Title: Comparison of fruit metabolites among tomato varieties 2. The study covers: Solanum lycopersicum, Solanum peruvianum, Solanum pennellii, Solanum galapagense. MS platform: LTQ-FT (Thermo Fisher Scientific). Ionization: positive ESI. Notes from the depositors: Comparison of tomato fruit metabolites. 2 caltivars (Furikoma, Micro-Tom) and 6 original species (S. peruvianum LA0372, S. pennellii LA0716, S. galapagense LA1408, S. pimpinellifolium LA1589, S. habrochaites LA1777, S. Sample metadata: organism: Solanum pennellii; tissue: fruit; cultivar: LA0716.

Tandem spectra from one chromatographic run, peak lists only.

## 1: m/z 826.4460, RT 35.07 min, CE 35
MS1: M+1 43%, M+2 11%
# minor (≤ 15 %)
264.082, 415.253, 574.380, 585.485, 645.685, 646.483, 681.551, 685.505, 686.962, 688.003, 695.961, 696.607, 720.229, 738.308, 738.959, 743.708, 752.990, 772.467, 785.727, 790.223, 794.576, 795.481, 808.535, 809.560
# moderate (15–50 %)
575.385, 663.242, 752.387
# major (> 50 %)
664.353

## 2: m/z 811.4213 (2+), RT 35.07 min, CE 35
# minor (≤ 15 %)
308.257, 666.220, 666.873, 671.954, 722.403, 723.122, 727.785, 728.554, 793.178, 793.940, 801.733, 802.524, 994.282, 995.358, 1065.558, 1066.513, 1067.427, 1164.476, 1166.530, 1221.558, 1222.607, 1223.559
# moderate (15–50 %)
680.238, 680.980, 737.477, 788.438, 1165.521
# major (> 50 %)
736.757

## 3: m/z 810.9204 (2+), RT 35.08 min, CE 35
# minor (≤ 15 %)
308.212, 421.247, 439.167, 456.221, 555.270, 666.564, 681.036, 722.374, 723.065, 727.629, 780.416, 787.762, 793.104, 794.041, 801.706, 994.439, 1065.423, 1066.566, 1165.534, 1166.417, 1221.567, 1222.557
# moderate (15–50 %)
665.830, 788.434, 1164.486
# major (> 50 %)
680.055, 736.324, 737.057

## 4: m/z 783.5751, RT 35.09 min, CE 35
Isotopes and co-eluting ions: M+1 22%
# minor (≤ 15 %)
331.297, 459.153, 528.501, 558.575, 571.142, 575.558, 584.163, 597.141, 600.809, 603.763, 621.499, 643.051, 651.726, 662.349, 722.205, 723.633, 724.295, 738.746
# moderate (15–50 %)
521.479
# major (> 50 %)
502.432, 503.412, 520.451

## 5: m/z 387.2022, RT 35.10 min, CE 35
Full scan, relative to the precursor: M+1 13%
# minor (≤ 15 %)
131.128, 210.871, 215.079, 267.002, 281.069, 317.145, 369.220
# moderate (15–50 %)
127.110
# major (> 50 %)
197.003, 285.105, 299.198

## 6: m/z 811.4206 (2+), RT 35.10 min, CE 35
# minor (≤ 15 %)
308.336, 456.151, 666.418, 679.835, 681.455, 714.731, 722.714, 723.558, 727.960, 793.301, 794.183, 994.411, 995.525, 1065.487, 1066.414, 1067.448, 1164.453, 1166.514, 1221.560, 1222.538, 1223.638
# moderate (15–50 %)
680.501, 737.491, 788.579, 1165.516
# major (> 50 %)
736.805

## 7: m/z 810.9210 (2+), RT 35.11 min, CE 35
# minor (≤ 15 %)
308.224, 456.303, 665.981, 722.540, 723.405, 727.574, 737.513, 788.889, 792.864, 793.535, 801.712, 994.343, 1065.433, 1066.436, 1165.556, 1166.545, 1221.516, 1222.622
# moderate (15–50 %)
679.762, 680.483, 788.014, 1164.516
# major (> 50 %)
736.580

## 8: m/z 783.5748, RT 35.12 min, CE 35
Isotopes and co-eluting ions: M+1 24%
# minor (≤ 15 %)
355.134, 444.376, 455.211, 507.686, 523.630, 553.079, 584.529, 598.606, 600.625, 621.317, 653.029, 722.960, 723.677, 729.099, 742.922, 751.178, 755.377, 766.428
# moderate (15–50 %)
307.090, 537.836, 693.114, 765.494
# major (> 50 %)
502.422, 503.355, 520.186, 521.459

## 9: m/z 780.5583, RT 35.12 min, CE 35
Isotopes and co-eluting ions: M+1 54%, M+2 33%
# minor (≤ 15 %)
234.066, 456.225, 487.344, 502.424, 551.875, 562.101, 577.717, 595.112, 697.163, 748.808
# moderate (15–50 %)
406.232, 518.520, 655.205, 694.451
# major (> 50 %)
500.366, 520.387

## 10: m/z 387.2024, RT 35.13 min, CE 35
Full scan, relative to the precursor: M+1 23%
# minor (≤ 15 %)
131.113, 211.034, 215.092, 281.089, 369.231
# moderate (15–50 %)
127.113, 266.955
# major (> 50 %)
196.986, 285.106, 299.155

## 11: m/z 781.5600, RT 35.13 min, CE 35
# minor (≤ 15 %)
257.200, 323.248, 454.364, 471.416, 500.285, 501.523, 521.457, 587.382, 605.242, 618.954, 697.130, 698.500, 723.599, 738.145
# moderate (15–50 %)
419.456, 473.345, 502.536, 520.635, 597.288, 598.756, 620.302, 651.383, 663.508, 722.251
# major (> 50 %)
503.489, 518.324, 763.807

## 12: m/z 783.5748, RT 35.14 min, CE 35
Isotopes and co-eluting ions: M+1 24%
# minor (≤ 15 %)
289.179, 439.122, 481.500, 501.810, 519.869, 585.796, 602.814, 638.835, 643.287, 648.141, 653.278, 747.163, 762.986
# moderate (15–50 %)
282.251, 333.338, 521.329, 621.234, 645.225
# major (> 50 %)
502.422, 503.247, 520.514

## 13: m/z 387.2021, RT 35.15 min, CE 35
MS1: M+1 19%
# minor (≤ 15 %)
131.066, 211.083, 215.055, 281.016, 317.187, 368.882
# moderate (15–50 %)
127.075, 266.866
# major (> 50 %)
197.054, 285.180, 299.099

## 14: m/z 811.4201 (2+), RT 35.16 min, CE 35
# minor (≤ 15 %)
308.248, 456.247, 666.992, 681.021, 728.210, 789.420, 793.614, 794.419, 995.477, 1065.395, 1066.404, 1164.531, 1166.530, 1221.713, 1222.576, 1223.547
# moderate (15–50 %)
666.166, 722.964, 737.459, 788.538, 1165.523
# major (> 50 %)
680.240, 736.756

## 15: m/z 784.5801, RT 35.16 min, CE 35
# minor (≤ 15 %)
376.240, 387.711, 484.223, 520.311, 521.325, 522.070, 559.392, 560.333, 582.603, 602.440, 733.535, 752.708
# moderate (15–50 %)
310.382, 490.061, 502.399, 524.559, 545.490, 587.172, 601.437, 622.432, 643.659
# major (> 50 %)
503.380, 504.253, 766.234

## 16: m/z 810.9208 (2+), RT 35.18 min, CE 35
# minor (≤ 15 %)
308.311, 555.313, 666.100, 680.930, 722.498, 723.329, 727.628, 728.315, 737.426, 787.885, 788.639, 793.220, 794.105, 801.640, 994.411, 1065.481, 1066.490, 1165.589, 1221.484, 1222.447
# moderate (15–50 %)
1164.504
# major (> 50 %)
680.049, 736.528

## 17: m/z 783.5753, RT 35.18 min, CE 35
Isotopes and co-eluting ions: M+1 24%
# minor (≤ 15 %)
391.430, 499.211, 600.372, 628.403, 635.404, 740.173, 747.332
# moderate (15–50 %)
350.208, 502.419, 503.328, 521.519, 558.863, 599.530, 700.953
# major (> 50 %)
520.393

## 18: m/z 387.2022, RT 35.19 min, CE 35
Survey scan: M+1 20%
# minor (≤ 15 %)
131.072, 211.073, 215.098, 281.069, 368.894
# moderate (15–50 %)
266.889
# major (> 50 %)
127.076, 197.021, 285.030, 299.054

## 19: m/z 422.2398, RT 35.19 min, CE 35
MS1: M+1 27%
# minor (≤ 15 %)
155.164, 195.967, 239.761, 254.086, 285.146, 288.751, 293.281, 310.357, 311.182, 316.308, 320.177, 329.141, 335.146, 339.939, 341.185, 362.408, 377.229, 381.240, 385.078, 400.094, 403.292, 404.194, 406.299, 411.781
# moderate (15–50 %)
298.970, 302.919, 354.233
# major (> 50 %)
386.737

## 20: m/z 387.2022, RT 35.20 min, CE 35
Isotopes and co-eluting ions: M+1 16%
# minor (≤ 15 %)
131.119, 211.116, 215.194, 280.930
# moderate (15–50 %)
266.976
# major (> 50 %)
127.145, 196.998, 285.177, 299.085

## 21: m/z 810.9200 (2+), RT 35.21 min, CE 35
# minor (≤ 15 %)
456.340, 666.001, 671.495, 722.565, 723.373, 727.850, 737.501, 793.262, 801.909, 994.478, 1065.414, 1066.529, 1136.475, 1165.561, 1221.537, 1222.497
# moderate (15–50 %)
679.793, 680.516, 788.014, 1164.513
# major (> 50 %)
736.582

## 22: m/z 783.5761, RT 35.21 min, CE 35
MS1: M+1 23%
# minor (≤ 15 %)
398.806, 503.844, 694.185
# moderate (15–50 %)
379.396, 389.292, 524.139, 569.239, 599.477, 602.373, 615.499, 765.331
# major (> 50 %)
502.338, 503.232, 520.274, 521.520, 572.415, 619.466

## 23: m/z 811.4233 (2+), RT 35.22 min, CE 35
# minor (≤ 15 %)
666.217, 667.038, 680.956, 722.844, 723.555, 727.824, 728.477, 737.905, 793.351, 794.153, 802.211, 994.492, 995.432, 1065.423, 1066.486, 1164.561, 1165.565, 1166.577, 1221.457, 1222.526, 1223.490
# moderate (15–50 %)
680.275, 788.591
# major (> 50 %)
736.926

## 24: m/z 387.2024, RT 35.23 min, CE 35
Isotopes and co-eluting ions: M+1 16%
# minor (≤ 15 %)
131.058, 211.046, 215.126, 280.947
# moderate (15–50 %)
266.892
# major (> 50 %)
127.145, 196.950, 285.117, 299.154

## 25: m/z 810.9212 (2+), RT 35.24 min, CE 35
# minor (≤ 15 %)
308.263, 456.191, 722.554, 723.440, 727.622, 728.398, 737.406, 792.780, 793.548, 994.435, 1065.425, 1066.464, 1165.596, 1166.484, 1221.508, 1222.507
# moderate (15–50 %)
665.998, 788.012, 1164.578
# major (> 50 %)
680.132, 736.538

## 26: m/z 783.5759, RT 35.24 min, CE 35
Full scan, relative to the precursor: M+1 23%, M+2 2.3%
# minor (≤ 15 %)
319.394, 388.421, 444.521, 475.408, 504.304, 521.934, 570.143, 599.367, 600.477, 621.585, 671.318, 685.546
# moderate (15–50 %)
418.661, 468.865, 520.496, 521.323, 528.980, 708.545
# major (> 50 %)
502.404, 503.378

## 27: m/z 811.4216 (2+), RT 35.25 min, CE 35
# minor (≤ 15 %)
439.246, 665.940, 666.585, 691.500, 727.792, 728.463, 736.277, 789.441, 793.589, 794.697, 801.860, 802.546, 994.377, 995.445, 1065.392, 1066.501, 1164.641, 1166.491, 1221.465, 1222.515, 1223.687
# moderate (15–50 %)
680.269, 680.975, 722.940, 737.524, 788.520, 1165.522
# major (> 50 %)
736.896

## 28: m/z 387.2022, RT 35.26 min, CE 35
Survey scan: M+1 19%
# minor (≤ 15 %)
131.132, 211.046, 215.146, 280.746
# moderate (15–50 %)
127.052, 266.916
# major (> 50 %)
197.072, 285.192, 299.099

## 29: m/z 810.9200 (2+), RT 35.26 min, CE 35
# minor (≤ 15 %)
308.211, 456.175, 666.044, 681.007, 722.589, 727.731, 787.820, 788.553, 793.192, 793.898, 801.582, 994.407, 1065.424, 1066.470, 1165.526, 1221.456, 1222.561
# moderate (15–50 %)
680.061, 1164.517
# major (> 50 %)
736.601

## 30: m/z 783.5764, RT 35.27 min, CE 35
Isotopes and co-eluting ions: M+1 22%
# minor (≤ 15 %)
457.788, 550.874, 661.904
# moderate (15–50 %)
466.698, 539.176, 600.511, 615.839, 639.466, 685.352, 686.089, 699.326, 737.511, 751.331, 764.548
# major (> 50 %)
502.345, 503.256, 521.334, 577.408, 765.257, 774.548

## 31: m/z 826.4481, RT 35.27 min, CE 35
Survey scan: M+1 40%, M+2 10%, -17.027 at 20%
# minor (≤ 15 %)
396.226, 404.272, 539.467, 559.499, 582.222, 709.777, 720.472, 735.693, 766.156, 810.892
# moderate (15–50 %)
264.143, 663.371, 664.387, 667.769, 687.707, 688.563, 728.044, 738.274, 739.021, 744.387, 753.029, 786.148, 794.357, 795.307, 808.698, 809.598
# major (> 50 %)
695.564, 752.348

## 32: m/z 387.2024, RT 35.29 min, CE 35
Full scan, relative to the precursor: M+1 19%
# minor (≤ 15 %)
131.121, 211.076, 215.116, 280.913
# moderate (15–50 %)
127.128, 266.926
# major (> 50 %)
196.961, 285.115, 299.105

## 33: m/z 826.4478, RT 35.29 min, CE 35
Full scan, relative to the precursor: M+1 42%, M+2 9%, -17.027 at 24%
# minor (≤ 15 %)
478.357, 544.359, 570.301, 632.251, 722.312, 744.223, 754.009, 803.677
# moderate (15–50 %)
264.175, 680.408, 687.317, 717.941, 721.497, 743.219, 745.019, 759.874, 782.324, 794.504, 795.289, 797.209, 804.489, 809.235
# major (> 50 %)
696.067, 738.483, 752.233, 752.896, 786.097, 808.282

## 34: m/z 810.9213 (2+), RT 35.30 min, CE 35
# minor (≤ 15 %)
308.146, 538.450, 666.075, 680.962, 727.696, 728.331, 737.381, 793.141, 793.898, 801.641, 994.331, 995.454, 1065.386, 1066.429, 1165.474, 1166.579, 1221.539, 1222.523, 1358.662
# moderate (15–50 %)
722.656, 787.989, 1164.516
# major (> 50 %)
680.039, 736.551

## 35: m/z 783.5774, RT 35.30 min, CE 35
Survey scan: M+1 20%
# minor (≤ 15 %)
485.048, 557.548, 563.859, 611.902, 695.100, 752.019
# moderate (15–50 %)
621.697, 671.460, 687.975, 696.207, 765.343
# major (> 50 %)
502.276, 503.264, 520.351, 521.209

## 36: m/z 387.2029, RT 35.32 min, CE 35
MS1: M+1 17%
# minor (≤ 15 %)
131.092, 211.096, 215.159, 280.902
# moderate (15–50 %)
266.902
# major (> 50 %)
127.067, 197.029, 285.107, 299.150

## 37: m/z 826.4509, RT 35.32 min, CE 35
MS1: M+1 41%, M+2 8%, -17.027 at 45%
# minor (≤ 15 %)
334.123, 449.316, 566.040, 588.496, 656.765, 696.527, 739.140, 762.672, 817.668
# moderate (15–50 %)
264.278, 663.857, 664.503, 684.478, 687.945, 688.570, 720.229, 744.513, 751.308, 753.066, 784.986, 786.210, 794.774, 804.085
# major (> 50 %)
695.912, 738.267, 752.266, 808.236, 809.162

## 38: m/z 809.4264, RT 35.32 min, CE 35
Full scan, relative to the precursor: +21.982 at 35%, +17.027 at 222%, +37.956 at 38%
# minor (≤ 15 %)
335.738, 387.723, 436.472, 502.332, 565.537, 596.106, 647.185, 653.334, 664.572, 671.640, 696.253, 705.255, 714.332, 773.275, 775.592, 779.445, 790.192, 792.027, 792.986
# moderate (15–50 %)
493.040, 571.311, 679.292, 680.349, 681.383
# major (> 50 %)
735.394, 780.465, 781.498, 791.288

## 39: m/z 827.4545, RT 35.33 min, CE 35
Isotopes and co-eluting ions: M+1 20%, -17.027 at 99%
# minor (≤ 15 %)
309.367, 456.123, 490.425, 511.413, 554.137, 567.094, 573.345, 627.273, 637.847, 657.154, 769.277, 782.052
# moderate (15–50 %)
341.943, 503.440, 624.672, 682.680, 686.484, 688.340, 696.493, 731.602, 739.237, 744.828, 753.545, 760.527, 809.419
# major (> 50 %)
752.866, 804.832, 810.365

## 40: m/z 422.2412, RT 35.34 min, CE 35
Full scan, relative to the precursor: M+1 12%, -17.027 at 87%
# minor (≤ 15 %)
285.083, 386.076, 404.955
# major (> 50 %)
299.161, 386.899

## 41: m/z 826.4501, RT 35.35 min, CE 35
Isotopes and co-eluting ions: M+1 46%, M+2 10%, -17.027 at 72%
# minor (≤ 15 %)
522.190, 743.986
# moderate (15–50 %)
379.161, 478.432, 520.639, 575.584, 601.171, 623.505, 664.061, 664.710, 667.664, 681.888, 688.371, 696.417, 730.500, 738.163, 760.254, 765.338, 777.498, 785.361, 795.014, 802.121, 817.428
# major (> 50 %)
687.398, 695.761, 752.203, 752.873, 808.632

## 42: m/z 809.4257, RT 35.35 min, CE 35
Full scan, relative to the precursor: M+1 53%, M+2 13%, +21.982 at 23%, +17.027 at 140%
# minor (≤ 15 %)
697.577, 702.292
# moderate (15–50 %)
263.156, 396.332, 538.895, 564.375, 570.618, 584.182, 605.844, 664.423, 667.994, 680.548, 696.955, 747.058, 763.112, 763.752, 764.432, 767.821, 773.526, 786.747
# major (> 50 %)
606.711, 679.677, 681.310, 735.569, 780.349, 781.384, 791.448, 792.457

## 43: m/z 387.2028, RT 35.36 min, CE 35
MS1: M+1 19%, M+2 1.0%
# minor (≤ 15 %)
131.148, 210.967, 215.036, 280.930
# moderate (15–50 %)
127.103, 266.862
# major (> 50 %)
196.987, 285.145, 299.181

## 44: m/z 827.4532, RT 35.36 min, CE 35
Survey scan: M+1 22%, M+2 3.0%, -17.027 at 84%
# minor (≤ 15 %)
290.358, 396.439, 403.174, 421.089, 437.316, 554.310, 615.436, 649.277, 678.582, 699.928, 733.447, 737.124, 739.008, 740.981, 743.991, 745.203, 752.988, 753.699, 760.261, 786.496, 804.173, 809.236, 811.012, 812.761, 818.071
# moderate (15–50 %)
680.395
# major (> 50 %)
696.367, 795.119

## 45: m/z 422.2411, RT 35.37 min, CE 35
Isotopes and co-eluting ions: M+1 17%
# minor (≤ 15 %)
285.151, 386.113, 404.903
# major (> 50 %)
299.158, 386.835

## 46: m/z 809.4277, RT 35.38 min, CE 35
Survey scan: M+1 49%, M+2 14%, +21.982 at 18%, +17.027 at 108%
# minor (≤ 15 %)
479.064, 724.411, 784.171
# moderate (15–50 %)
396.188, 403.059, 509.560, 549.243, 569.713, 585.330, 606.748, 615.611, 619.122, 628.412, 656.664, 680.572, 685.166, 697.138, 698.407, 744.165, 780.464, 791.514, 801.119
# major (> 50 %)
606.078, 679.405, 713.124, 726.674, 735.499, 781.474

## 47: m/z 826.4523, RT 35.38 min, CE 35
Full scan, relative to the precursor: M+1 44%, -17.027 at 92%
# minor (≤ 15 %)
373.078, 446.017, 492.229, 536.231, 570.389, 620.410, 625.435, 680.701, 687.310, 736.529, 739.441, 753.022, 781.281, 808.585
# moderate (15–50 %)
564.829, 646.365, 699.597, 713.134, 730.612, 752.246, 790.137, 796.244, 809.618
# major (> 50 %)
664.105, 744.205, 794.857

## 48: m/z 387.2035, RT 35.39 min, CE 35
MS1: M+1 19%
# minor (≤ 15 %)
131.147, 211.117, 215.083, 266.974, 280.953
# moderate (15–50 %)
127.090
# major (> 50 %)
197.078, 285.184, 299.096

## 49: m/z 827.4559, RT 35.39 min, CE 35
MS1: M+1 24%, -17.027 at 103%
# minor (≤ 15 %)
266.291, 665.455, 740.406, 745.118, 760.606, 808.094
# moderate (15–50 %)
566.013, 567.102, 685.475, 752.226, 752.975, 771.247, 786.493, 795.613, 809.466, 810.244
# major (> 50 %)
688.851, 696.390, 794.992

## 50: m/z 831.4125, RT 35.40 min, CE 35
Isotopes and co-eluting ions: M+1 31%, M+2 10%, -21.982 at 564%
# minor (≤ 15 %)
339.113
# major (> 50 %)
427.223

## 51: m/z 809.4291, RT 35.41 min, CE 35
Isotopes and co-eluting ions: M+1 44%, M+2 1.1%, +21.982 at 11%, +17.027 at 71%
# minor (≤ 15 %)
276.270, 379.253, 417.507, 449.218, 455.428, 502.264, 518.121, 535.448, 582.909, 599.351, 609.359, 620.295, 705.576, 723.540
# moderate (15–50 %)
396.323, 418.916, 463.389, 565.320, 647.487, 680.332, 682.031, 698.575, 767.177, 780.588, 791.502
# major (> 50 %)
628.860, 781.437, 792.431
